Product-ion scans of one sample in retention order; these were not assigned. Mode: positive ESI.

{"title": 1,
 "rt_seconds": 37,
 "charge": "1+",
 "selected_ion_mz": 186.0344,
 "x": [84.9599,98.9754,100.9672,116.9621,116.9860,121.0078,132.9570,134.9966,139.0183,163.0184,181.0289],
 "y": [0.09,0.16,0.06,0.05,0.19,0.11,0.05,0.17,0.09,1.00,0.59]}

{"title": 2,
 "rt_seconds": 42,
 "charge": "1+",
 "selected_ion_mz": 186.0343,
 "x": [84.9598,98.9754,100.9671,116.9860,121.0077,134.9966,139.0183,163.0183,181.0289],
 "y": [0.06,0.07,0.04,0.09,0.12,0.08,0.12,1.00,0.58]}

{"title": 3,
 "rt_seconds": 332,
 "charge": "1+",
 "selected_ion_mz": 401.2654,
 "x": [153.0035,155.0189,171.0142,221.1028,223.1190,239.1134,289.2019,307.2116,383.2568,401.2656],
 "y": [0.08,0.04,0.27,0.03,0.02,0.10,0.01,0.04,0.05,1.00]}

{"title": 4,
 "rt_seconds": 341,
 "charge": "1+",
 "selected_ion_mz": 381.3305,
 "x": [95.0160,128.1008,129.0481,131.0276,145.0430,147.0224,181.1672,184.8894,347.2881,363.3207,365.2976,366.1208,381.3301],
 "y": [0.01,0.01,0.13,0.02,0.16,0.02,0.01,0.01,0.02,0.06,0.03,0.01,1.00]}

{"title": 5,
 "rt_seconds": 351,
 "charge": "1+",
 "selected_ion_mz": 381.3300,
 "x": [95.0161,113.0169,129.0481,131.0271,145.0430,147.0223,347.2887,363.3197,365.2997,381.3302],
 "y": [0.01,0.01,0.13,0.02,0.19,0.01,0.02,0.06,0.03,1.00]}

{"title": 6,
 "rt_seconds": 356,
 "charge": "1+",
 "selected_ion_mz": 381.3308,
 "x": [77.0056,113.0169,129.0481,131.0275,145.0430,147.0222,172.9130,292.8361,345.2697,347.2886,363.3203,365.2996,381.3302],
 "y": [0.01,0.02,0.10,0.01,0.16,0.01,0.01,0.01,0.01,0.03,0.06,0.03,1.00]}

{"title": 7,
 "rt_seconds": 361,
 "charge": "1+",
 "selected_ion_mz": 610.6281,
 "x": [281.2955,282.2794,283.2637,299.3066,310.3104,537.5364,565.5682],
 "y": [0.52,1.00,0.09,0.32,0.19,0.27,0.09]}

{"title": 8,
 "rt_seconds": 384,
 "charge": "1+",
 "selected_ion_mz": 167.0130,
 "x": [84.9599,102.9703,120.9809,125.0823,125.9864,143.9970,150.1027],
 "y": [1.00,0.19,0.07,0.23,0.04,0.05,0.04]}

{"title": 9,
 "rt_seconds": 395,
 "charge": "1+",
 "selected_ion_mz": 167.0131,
 "x": [84.9599,102.9704,109.0762,120.9810,125.0824,143.9970,150.1028],
 "y": [1.00,0.18,0.05,0.07,0.31,0.05,0.06]}

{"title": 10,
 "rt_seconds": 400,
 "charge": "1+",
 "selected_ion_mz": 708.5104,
 "x": [91.8907,233.0242,303.0482,327.0783,383.1421,439.2036,495.2679,536.7415,551.3295,607.3922,663.4565],
 "y": [0.04,0.04,0.04,0.12,0.23,0.46,1.00,0.05,0.67,0.59,0.45]}

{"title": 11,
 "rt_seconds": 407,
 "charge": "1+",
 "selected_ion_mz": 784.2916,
 "x": [91.0574,223.0646,225.0429,268.9795,285.0096,299.0619,303.0216,309.2791,355.0705,371.1026,373.0817,376.1681,449.9182,453.1794],
 "y": [0.45,0.19,0.24,0.16,0.52,0.43,0.06,0.15,1.00,0.26,0.10,0.05,0.06,0.14]}

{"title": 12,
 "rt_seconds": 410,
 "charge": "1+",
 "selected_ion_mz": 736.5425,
 "x": [327.0794,383.1427,439.2032,495.2663,551.3294,607.3898,663.4536],
 "y": [0.11,0.25,0.45,1.00,0.48,0.41,0.37]}

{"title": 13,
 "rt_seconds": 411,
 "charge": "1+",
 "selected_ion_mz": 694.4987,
 "x": [91.8903,126.1548,147.1010,327.0807,383.1407,439.2041,442.2740,495.2665,537.3362,551.3287,607.3904,663.4533],
 "y": [0.05,0.05,0.05,0.12,0.21,0.47,0.05,1.00,0.05,0.43,0.43,0.38]}

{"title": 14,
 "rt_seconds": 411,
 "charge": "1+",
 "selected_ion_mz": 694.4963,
 "x": [233.8707,327.0776,383.1424,439.2039,495.2666,551.3285,607.3924,663.4548],
 "y": [0.05,0.12,0.22,0.46,1.00,0.39,0.39,0.24]}

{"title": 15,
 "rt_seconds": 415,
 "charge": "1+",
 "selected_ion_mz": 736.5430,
 "x": [107.1173,273.1513,327.0807,383.1427,404.1235,405.3858,439.2031,463.6784,495.2674,551.3296,607.3922,663.4529],
 "y": [0.06,0.05,0.13,0.38,0.08,0.06,0.68,0.06,1.00,0.58,0.54,0.37]}

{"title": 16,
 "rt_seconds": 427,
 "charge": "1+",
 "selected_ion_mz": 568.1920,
 "x": [91.0574,149.0450,167.0556,223.0639,225.0432,227.0224,237.0795,268.9788,281.0514,283.0308,285.0099,299.0620,344.9769,355.0703,359.0289,371.1017,373.0810,415.0372],
 "y": [0.40,0.12,0.20,0.31,0.21,0.05,0.85,0.09,0.13,0.06,0.36,1.00,0.11,0.63,0.11,0.18,0.07,0.09]}

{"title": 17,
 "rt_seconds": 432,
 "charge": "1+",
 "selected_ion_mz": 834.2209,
 "x": [91.0575,149.0453,167.0556,223.0641,225.0432,227.0219,268.9788,281.0515,283.0296,285.0099,299.0623,303.0197,341.0172,355.0705,359.0286,371.1019,373.0813,429.0888],
 "y": [0.65,0.08,0.14,0.26,0.20,0.05,0.14,0.12,0.06,0.54,0.75,0.06,0.07,1.00,0.60,0.27,0.12,0.21]}

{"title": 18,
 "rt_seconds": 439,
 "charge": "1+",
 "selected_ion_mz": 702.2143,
 "x": [91.0574,149.0450,167.0555,223.0638,225.0431,227.0223,268.9785,281.0512,283.0307,285.0098,297.0828,299.0619,341.0181,355.0702,359.0287,371.1014,373.0809,429.0891],
 "y": [0.98,0.22,0.31,0.51,0.47,0.11,0.22,0.12,0.08,0.83,0.08,0.85,0.09,1.00,0.73,0.26,0.09,0.30]}

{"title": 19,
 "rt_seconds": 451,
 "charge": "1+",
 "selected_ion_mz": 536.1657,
 "x": [91.0575,149.0451,167.0557,223.0642,225.0434,239.0954,281.0515,283.0308,299.0621,344.9770,359.0291,415.0373],
 "y": [0.12,0.20,0.26,0.05,0.05,0.07,0.12,0.08,1.00,0.15,0.07,0.12]}

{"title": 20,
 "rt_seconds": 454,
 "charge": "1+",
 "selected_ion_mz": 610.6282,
 "x": [281.2950,282.2795,299.3061,309.3266,310.3106,327.3374,565.5667],
 "y": [0.35,1.00,0.23,0.38,0.85,0.28,0.51]}

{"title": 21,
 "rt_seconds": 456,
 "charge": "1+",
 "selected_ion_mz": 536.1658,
 "x": [91.0575,149.0450,167.0556,221.0847,223.0639,225.0432,239.0953,281.0514,283.0308,299.0621,344.9769,359.0290,415.0373,503.1080],
 "y": [0.09,0.21,0.25,0.04,0.05,0.05,0.08,0.16,0.06,1.00,0.15,0.09,0.13,0.04]}

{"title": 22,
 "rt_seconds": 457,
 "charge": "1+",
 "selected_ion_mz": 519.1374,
 "x": [91.0575,149.0451,167.0558,223.0635,225.0438,239.0953,281.0510,283.0302,299.0623,344.9767,359.0291,415.0384],
 "y": [0.21,0.20,0.32,0.04,0.06,0.11,0.13,0.11,1.00,0.21,0.06,0.10]}

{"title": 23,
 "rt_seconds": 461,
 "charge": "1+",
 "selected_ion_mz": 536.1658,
 "x": [91.0575,149.0451,167.0557,223.0640,225.0432,239.0953,281.0514,283.0307,299.0622,344.9770,359.0292,415.0376],
 "y": [0.11,0.18,0.25,0.05,0.04,0.08,0.15,0.06,1.00,0.14,0.08,0.13]}

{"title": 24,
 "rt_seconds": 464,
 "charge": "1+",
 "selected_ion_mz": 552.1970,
 "x": [91.0575,167.0562,221.0857,223.0639,225.0433,227.0225,239.0950,268.9787,281.0513,285.0101,297.0838,299.0624,303.0214,355.0705,359.0288,371.1015,373.0821,429.0903],
 "y": [0.59,0.06,0.09,0.45,0.35,0.13,0.29,0.15,0.11,0.54,0.08,0.72,0.06,1.00,0.25,0.27,0.08,0.09]}

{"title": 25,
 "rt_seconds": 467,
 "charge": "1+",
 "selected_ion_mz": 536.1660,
 "x": [91.0575,149.0451,167.0557,225.0437,239.0954,281.0515,283.0309,299.0621,344.9769,359.0290,415.0376],
 "y": [0.13,0.18,0.24,0.04,0.09,0.13,0.06,1.00,0.16,0.08,0.13]}

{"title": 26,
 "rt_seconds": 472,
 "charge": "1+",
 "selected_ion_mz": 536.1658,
 "x": [91.0575,149.0450,167.0555,225.0428,239.0960,281.0517,283.0312,299.0620,344.9768,359.0306,415.0370],
 "y": [0.11,0.18,0.22,0.05,0.09,0.12,0.05,1.00,0.11,0.08,0.15]}

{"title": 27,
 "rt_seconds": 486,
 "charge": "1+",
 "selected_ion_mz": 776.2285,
 "x": [91.0575,149.0452,167.0560,223.0647,225.0437,227.0229,268.9806,281.0512,285.0099,299.0617,355.0700,359.0291,371.1017,429.0903,463.3365,514.6589,601.6416,613.0801],
 "y": [0.42,0.16,0.22,0.25,0.21,0.07,0.08,0.12,0.50,0.70,1.00,0.49,0.23,0.18,0.07,0.06,0.06,0.09]}

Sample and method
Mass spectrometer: Q Exactive
Study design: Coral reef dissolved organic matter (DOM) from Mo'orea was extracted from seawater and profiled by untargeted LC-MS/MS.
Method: Q Exactive LC-MS/MS, PPL extract
Run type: blank
Title: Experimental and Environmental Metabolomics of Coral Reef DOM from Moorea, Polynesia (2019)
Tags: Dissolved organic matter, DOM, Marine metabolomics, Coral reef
